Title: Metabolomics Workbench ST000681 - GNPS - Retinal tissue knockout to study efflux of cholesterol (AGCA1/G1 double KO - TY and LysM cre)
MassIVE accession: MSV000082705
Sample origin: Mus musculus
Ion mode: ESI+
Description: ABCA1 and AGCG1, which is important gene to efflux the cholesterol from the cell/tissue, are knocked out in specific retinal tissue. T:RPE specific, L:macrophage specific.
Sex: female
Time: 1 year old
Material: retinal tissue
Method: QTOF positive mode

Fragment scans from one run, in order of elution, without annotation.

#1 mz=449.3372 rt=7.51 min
|Mass|Abund|
|---|---|
|59.063|25|
|149.023|100|
|167.032|8|
|279.158|5|
|391.286|19|
|449.339|9|

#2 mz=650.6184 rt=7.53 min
|Mass|Abund|
|---|---|
|59.062|28|
|269.227|4|
|287.237|7|
|313.273|14|
|574.551|5|
|575.503|8|
|599.503|5|
|610.541|6|
|614.549|70|
|617.513|63|
|650.620|100|

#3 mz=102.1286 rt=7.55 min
|Mass|Abund|
|---|---|
|60.047|100|
|60.084|23|
|102.129|100|

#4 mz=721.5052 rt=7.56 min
|Mass|Abund|
|---|---|
|59.063|7|
|383.144|1|
|439.206|5|
|495.268|13|
|551.331|12|
|580.538|1|
|607.393|11|
|663.458|11|
|719.208|2|
|721.507|100|

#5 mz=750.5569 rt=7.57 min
|Mass|Abund|
|---|---|
|88.113|11|
|683.501|1|
|685.437|5|
|721.510|20|
|726.544|6|
|748.165|1|
|750.558|100|

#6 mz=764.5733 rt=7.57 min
|Mass|Abund|
|---|---|
|102.128|10|
|579.529|4|
|663.455|8|
|750.560|100|
|764.576|83|

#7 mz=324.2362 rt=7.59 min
|Mass|Abund|
|---|---|
|57.036|24|
|59.050|87|
|87.043|20|
|87.051|8|
|97.066|44|
|101.065|9|
|115.073|59|
|121.030|19|
|149.028|16|
|173.124|11|
|175.129|6|
|289.200|76|
|307.222|19|
|324.239|100|

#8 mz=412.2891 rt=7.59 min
|Mass|Abund|
|---|---|
|59.053|63|
|59.063|11|
|87.045|32|
|87.050|5|
|87.077|9|
|101.096|10|
|149.016|6|
|149.028|6|
|175.130|26|
|203.129|18|
|282.152|4|
|289.199|23|
|307.150|9|
|307.171|4|
|307.214|22|
|307.223|13|
|324.197|13|
|324.249|31|
|324.319|51|
|324.332|83|
|395.269|100|
|412.288|48|

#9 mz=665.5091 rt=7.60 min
|Mass|Abund|
|---|---|
|284.294|11|
|384.151|5|
|395.267|6|
|412.292|7|
|425.313|9|
|440.207|13|
|441.209|13|
|442.336|7|
|495.267|7|
|496.269|43|
|497.271|65|
|550.554|46|
|552.330|35|
|553.335|80|
|568.567|52|
|608.393|20|
|609.397|100|
|663.352|4|

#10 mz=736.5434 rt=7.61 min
|Mass|Abund|
|---|---|
|74.099|5|
|184.073|9|
|340.294|5|
|497.273|6|
|592.576|27|
|609.402|7|
|665.481|33|
|685.432|100|
|701.406|7|
|701.578|8|
|733.511|15|
|733.582|54|
|736.553|71|

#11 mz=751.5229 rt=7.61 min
|Mass|Abund|
|---|---|
|88.113|56|
|89.117|8|
|184.074|8|
|592.574|22|
|609.397|6|
|663.442|5|
|665.487|29|
|685.437|78|
|701.406|6|
|701.579|5|
|733.520|17|
|733.577|39|
|736.556|100|

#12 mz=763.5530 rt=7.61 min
|Mass|Abund|
|---|---|
|184.073|18|
|685.433|9|
|733.588|5|
|736.552|12|
|751.561|100|

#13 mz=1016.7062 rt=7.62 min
|Mass|Abund|
|---|---|
|184.073|25|
|651.532|30|
|790.632|68|
|792.555|16|
|813.683|21|
|848.634|30|
|866.661|100|
|1016.715|82|

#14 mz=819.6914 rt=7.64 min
|Mass|Abund|
|---|---|
|184.072|13|
|629.543|9|
|750.574|5|
|753.538|16|
|790.628|7|
|809.650|20|
|812.615|100|

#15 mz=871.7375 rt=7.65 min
|Mass|Abund|
|---|---|
|184.072|5|
|652.593|14|
|776.594|22|
|812.613|9|
|813.680|11|
|819.663|15|
|835.664|100|

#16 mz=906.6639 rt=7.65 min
|Mass|Abund|
|---|---|
|651.533|4|
|652.596|9|
|776.587|19|
|812.612|9|
|813.679|18|
|819.669|10|
|835.663|100|
|848.606|4|

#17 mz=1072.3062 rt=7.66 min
|Mass|Abund|
|---|---|
|299.060|3|
|355.070|14|
|359.026|3|
|371.100|18|
|429.087|11|
|445.117|12|
|503.107|5|
|651.536|5|
|652.597|5|
|776.595|8|
|792.553|3|
|812.606|4|
|813.684|8|
|819.673|5|
|835.590|5|
|835.661|48|
|848.626|4|
|906.673|2|
|1037.269|10|
|1072.307|100|

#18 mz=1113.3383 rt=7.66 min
|Mass|Abund|
|---|---|
|355.070|11|
|371.101|12|
|429.090|8|
|445.118|8|
|503.109|4|
|835.663|17|
|1037.274|11|
|1072.307|100|
|1113.324|38|

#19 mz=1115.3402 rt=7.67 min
|Mass|Abund|
|---|---|
|371.101|5|
|835.663|13|
|1037.266|8|
|1072.302|100|
|1113.335|65|
|1113.764|27|
|1115.337|56|

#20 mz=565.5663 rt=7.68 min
|Mass|Abund|
|---|---|
|250.253|4|
|252.269|3|
|264.268|30|
|281.294|8|
|282.279|26|
|292.301|4|
|299.304|9|
|309.325|8|
|310.311|20|
|327.337|10|
|544.549|3|
|562.555|57|
|565.562|100|

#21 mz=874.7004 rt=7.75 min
|Mass|Abund|
|---|---|
|653.544|5|
|655.564|10|
|683.597|5|
|721.502|5|
|756.585|7|
|779.554|16|
|816.648|21|
|824.620|6|
|838.631|100|
|874.694|8|

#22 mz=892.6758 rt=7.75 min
|Mass|Abund|
|---|---|
|184.073|16|
|655.564|8|
|756.572|7|
|779.557|12|
|816.646|51|
|824.617|9|
|834.608|6|
|838.632|100|
|874.701|10|
|892.673|67|

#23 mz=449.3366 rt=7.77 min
|Mass|Abund|
|---|---|
|59.063|100|
|366.264|14|
|449.339|21|

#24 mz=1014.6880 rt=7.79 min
|Mass|Abund|
|---|---|
|184.073|28|
|806.609|12|
|813.686|100|
|1014.697|19|

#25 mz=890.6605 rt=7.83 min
|Mass|Abund|
|---|---|
|184.074|7|
|551.504|13|
|591.495|59|
|633.582|100|
|655.572|13|
|774.598|69|
|796.585|33|
|890.655|51|

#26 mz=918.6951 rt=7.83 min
|Mass|Abund|
|---|---|
|184.072|17|
|299.060|5|
|355.070|12|
|359.031|3|
|371.100|19|
|429.090|7|
|445.120|12|
|551.504|4|
|591.497|23|
|633.581|49|
|655.566|4|
|723.537|4|
|774.603|32|
|796.584|17|
|890.664|40|
|908.240|71|
|908.554|6|
|918.696|100|

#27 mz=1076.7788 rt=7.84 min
|Mass|Abund|
|---|---|
|184.073|5|
|857.644|11|
|981.637|13|
|1018.724|100|
|1040.710|39|
|1076.780|43|

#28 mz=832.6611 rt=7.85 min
|Mass|Abund|
|---|---|
|551.504|100|
|551.633|10|
|832.662|45|

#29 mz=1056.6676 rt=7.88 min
|Mass|Abund|
|---|---|
|184.073|4|
|997.610|14|
|1021.740|100|

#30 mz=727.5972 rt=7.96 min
|Mass|Abund|
|---|---|
|59.063|27|
|617.514|17|
|652.539|8|
|652.635|100|
|727.598|97|

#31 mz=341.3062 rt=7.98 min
|Mass|Abund|
|---|---|
|149.023|100|
|150.025|49|
|151.028|61|
|206.090|6|
|207.092|8|
|281.166|9|
|341.306|31|

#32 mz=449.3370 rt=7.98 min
|Mass|Abund|
|---|---|
|59.063|31|
|149.023|100|
|167.033|7|
|279.158|5|
|391.282|18|
|449.337|10|

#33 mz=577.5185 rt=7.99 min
|Mass|Abund|
|---|---|
|149.023|44|
|167.035|5|
|252.269|6|
|264.269|46|
|265.272|2|
|279.161|11|
|280.169|4|
|281.164|6|
|282.277|6|
|292.301|12|
|341.302|2|
|366.256|3|
|391.280|36|
|449.333|39|
|449.408|2|
|449.424|3|
|517.536|3|
|546.534|5|
|558.562|11|
|559.542|3|
|575.669|3|
|577.517|100|

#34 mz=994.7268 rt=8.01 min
|Mass|Abund|
|---|---|
|184.073|9|
|579.533|17|
|667.528|51|
|694.536|6|
|994.725|100|

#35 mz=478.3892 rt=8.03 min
|Mass|Abund|
|---|---|
|88.113|100|
|301.145|5|
|413.264|76|
|478.390|23|

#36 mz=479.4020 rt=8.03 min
|Mass|Abund|
|---|---|
|88.113|76|
|89.116|18|
|301.139|7|
|380.284|5|
|413.269|100|

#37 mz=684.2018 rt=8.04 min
|Mass|Abund|
|---|---|
|221.084|2|
|225.042|2|
|239.094|3|
|269.226|1|
|285.009|1|
|287.237|3|
|299.062|2|
|341.018|4|
|341.306|6|
|355.070|10|
|359.028|11|
|361.272|1|
|429.089|26|
|627.535|2|
|643.572|7|
|645.547|22|
|684.203|100|

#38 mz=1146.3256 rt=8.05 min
|Mass|Abund|
|---|---|
|355.071|5|
|361.274|16|
|371.099|4|
|389.304|15|
|392.294|12|
|417.337|7|
|420.326|7|
|429.090|5|
|611.543|6|
|667.603|6|
|684.202|14|
|703.597|18|
|752.555|35|
|776.567|9|
|776.645|24|
|808.622|100|
|1111.297|4|
|1146.326|45|

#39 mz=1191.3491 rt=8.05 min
|Mass|Abund|
|---|---|
|355.068|12|
|361.275|10|
|371.102|15|
|389.305|10|
|392.295|8|
|417.333|4|
|420.320|6|
|429.087|9|
|445.119|9|
|611.538|6|
|684.202|15|
|703.596|18|
|752.564|34|
|776.646|18|
|808.616|100|
|1111.295|6|
|1146.321|80|
|1191.349|23|

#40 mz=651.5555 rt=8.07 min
|Mass|Abund|
|---|---|
|262.253|41|
|264.269|10|
|280.264|7|
|341.305|5|
|603.535|9|
|610.591|10|
|628.604|100|
|638.574|4|
|646.554|30|
|646.608|23|
|651.547|29|
